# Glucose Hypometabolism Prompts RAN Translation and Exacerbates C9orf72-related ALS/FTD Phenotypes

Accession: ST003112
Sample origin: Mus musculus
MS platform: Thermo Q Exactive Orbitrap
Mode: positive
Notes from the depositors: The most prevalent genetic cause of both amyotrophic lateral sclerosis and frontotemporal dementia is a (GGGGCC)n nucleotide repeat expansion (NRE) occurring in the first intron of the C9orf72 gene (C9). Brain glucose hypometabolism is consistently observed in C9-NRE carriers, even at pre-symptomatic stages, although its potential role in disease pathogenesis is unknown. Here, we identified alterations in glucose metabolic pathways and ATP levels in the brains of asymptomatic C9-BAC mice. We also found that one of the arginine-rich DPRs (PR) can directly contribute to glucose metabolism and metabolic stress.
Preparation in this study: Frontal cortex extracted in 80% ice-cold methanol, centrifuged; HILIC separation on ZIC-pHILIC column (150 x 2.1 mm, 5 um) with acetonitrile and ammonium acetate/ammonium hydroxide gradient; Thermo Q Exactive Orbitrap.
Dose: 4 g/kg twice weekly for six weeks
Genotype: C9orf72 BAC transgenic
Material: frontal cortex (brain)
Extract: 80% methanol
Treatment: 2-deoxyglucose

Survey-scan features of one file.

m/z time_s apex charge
148.073 621 3.8e6 1
101.071 621 2.0e6 -
293.144 621 1.3e6 1
543.173 621 8.8e5 1
108.011 621 8.4e5 -
87.044 622 2.0e7 1
522.119 622 5.2e6 1
479.113 622 2.5e6 1
272.090 622 2.1e6 1
647.133 622 1.9e6 1
772.147 622 1.1e6 1
104.070 623 2.7e8 1
126.022 623 2.7e8 1
86.060 623 1.8e7 1
105.074 623 1.3e7 1
127.021 623 2.2e6 -
604.127 623 1.7e6 1
626.078 623 9.7e5 1
500.167 623 8.9e5 1
397.104 623 8.6e5 -
167.048 624 2.7e7 1
251.036 624 2.3e7 1
143.048 624 1.3e7 1
127.025 624 6.2e6 -
376.050 624 3.9e6 1
229.084 624 3.6e6 1
501.064 624 1.9e6 1
518.091 624 8.0e5 -
87.044 625 1.9e7 -
104.067 625 1.2e6 -
127.019 625 9.8e5 -
104.074 626 2.2e6 -
148.003 626 1.1e6 -
127.086 626 6.5e5 -
114.066 629 7.1e6 -
104.070 630 2.4e8 -
86.060 630 1.3e7 -
310.112 630 3.2e6 1
274.091 630 1.1e6 1
170.057 630 9.6e5 -
292.102 630 7.4e5 -
130.159 634 1.5e6 -
118.061 637 6.7e6 1
87.044 637 6.5e6 -
133.060 637 6.0e6 1
76.039 637 2.7e6 1
104.107 637 8.0e5 -
163.132 638 3.9e6 -
246.155 638 1.1e6 1
227.113 640 2.8e7 1
144.982 640 1.9e6 1
128.017 640 1.1e6 -
664.114 640 8.3e5 1
315.157 640 7.7e5 1
210.087 640 7.0e5 1
123.055 641 1.4e6 -
233.112 641 9.4e5 1
266.122 641 7.3e5 1
216.062 643 2.5e7 1
114.091 643 1.4e6 -
431.118 643 9.1e5 1
198.052 643 8.9e5 -
238.044 644 1.4e6 1
261.143 648 1.1e7 1
176.102 648 8.6e6 1
399.143 648 5.8e6 1
106.086 648 8.5e5 -
156.076 649 3.4e7 1
130.159 649 1.5e6 -
452.216 649 8.8e5 1
241.129 650 7.9e7 1
212.094 650 1.5e7 1
106.050 650 1.2e7 1
223.118 650 2.6e6 1
110.071 650 1.7e6 1
242.126 650 1.1e6 -
224.102 650 8.3e5 1
176.102 652 9.9e6 1
159.076 652 2.2e6 1
194.048 652 1.8e6 1
426.046 653 2.4e6 1
424.194 653 7.9e5 1
637.133 653 7.1e5 1
559.156 654 3.3e6 1
83.060 656 3.6e6 1
591.101 656 1.0e6 1
81.045 656 8.7e5 -
184.073 658 4.1e8 1
348.069 658 7.6e7 1
262.050 658 1.5e7 1
531.135 658 1.4e7 1
136.061 658 1.7e6 1
185.070 658 1.5e6 -
370.051 658 9.0e5 1
367.138 659 9.3e6 1
695.131 659 1.4e6 1
124.999 659 6.8e5 -
184.066 661 2.6e6 -
206.055 664 9.9e5 -
232.128 665 1.2e7 1
